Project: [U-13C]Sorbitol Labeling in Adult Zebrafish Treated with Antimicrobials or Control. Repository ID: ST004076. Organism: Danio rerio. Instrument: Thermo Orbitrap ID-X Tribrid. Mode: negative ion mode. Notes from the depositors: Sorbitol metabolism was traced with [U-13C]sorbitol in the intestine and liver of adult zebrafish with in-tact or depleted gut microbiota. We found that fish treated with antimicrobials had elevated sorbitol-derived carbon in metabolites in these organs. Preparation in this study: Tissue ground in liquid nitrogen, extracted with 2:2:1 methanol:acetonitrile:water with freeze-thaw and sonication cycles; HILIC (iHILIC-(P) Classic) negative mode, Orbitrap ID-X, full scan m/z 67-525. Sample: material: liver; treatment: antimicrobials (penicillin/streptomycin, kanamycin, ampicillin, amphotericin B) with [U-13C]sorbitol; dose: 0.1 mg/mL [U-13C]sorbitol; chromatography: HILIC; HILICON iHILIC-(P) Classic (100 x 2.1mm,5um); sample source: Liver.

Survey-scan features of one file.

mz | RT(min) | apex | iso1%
209.154 | 1.31 | 6.4e3 | -
436.278 | 1.31 | 5.8e3 | -
328.159 | 1.32 | 5.6e4 | 12
277.181 | 1.32 | 2.8e4 | -
211.134 | 1.32 | 1.7e4 | -
269.212 | 1.32 | 1.6e4 | -
205.159 | 1.32 | 1.4e4 | -
606.410 | 1.32 | 9.7e3 | -
404.248 | 1.32 | 7.9e3 | -
325.202 | 1.32 | 7.1e3 | -
225.185 | 1.32 | 7.0e3 | -
129.092 | 1.32 | 6.1e3 | -
317.212 | 1.32 | 4.7e3 | -
229.181 | 1.32 | 4.6e3 | -
428.338 | 1.32 | 4.3e3 | -
269.131 | 1.32 | 4.2e3 | -
309.207 | 1.32 | 3.8e3 | -
247.137 | 1.32 | 3.4e3 | -
450.232 | 1.33 | 2.4e4 | 30
460.237 | 1.33 | 1.4e4 | -
878.592 | 1.33 | 9.6e3 | 52
430.354 | 1.33 | 8.1e3 | -
257.175 | 1.33 | 3.6e3 | -
213.186 | 1.33 | 9.3e4 | 10
890.591 | 1.33 | 4.2e4 | 51
424.216 | 1.33 | 4.0e4 | 26
888.576 | 1.33 | 2.9e4 | 51
468.242 | 1.33 | 1.9e4 | 30
426.232 | 1.33 | 1.1e4 | -
330.138 | 1.33 | 7.7e3 | -
402.232 | 1.33 | 7.7e3 | -
153.128 | 1.33 | 7.6e3 | -
303.145 | 1.33 | 7.3e3 | -
814.560 | 1.33 | 7.0e3 | -
255.124 | 1.33 | 6.5e3 | -
311.223 | 1.33 | 6.1e3 | -
179.107 | 1.33 | 5.8e3 | -
848.581 | 1.33 | 5.7e3 | -
936.575 | 1.33 | 5.6e3 | -
470.259 | 1.33 | 4.2e3 | -
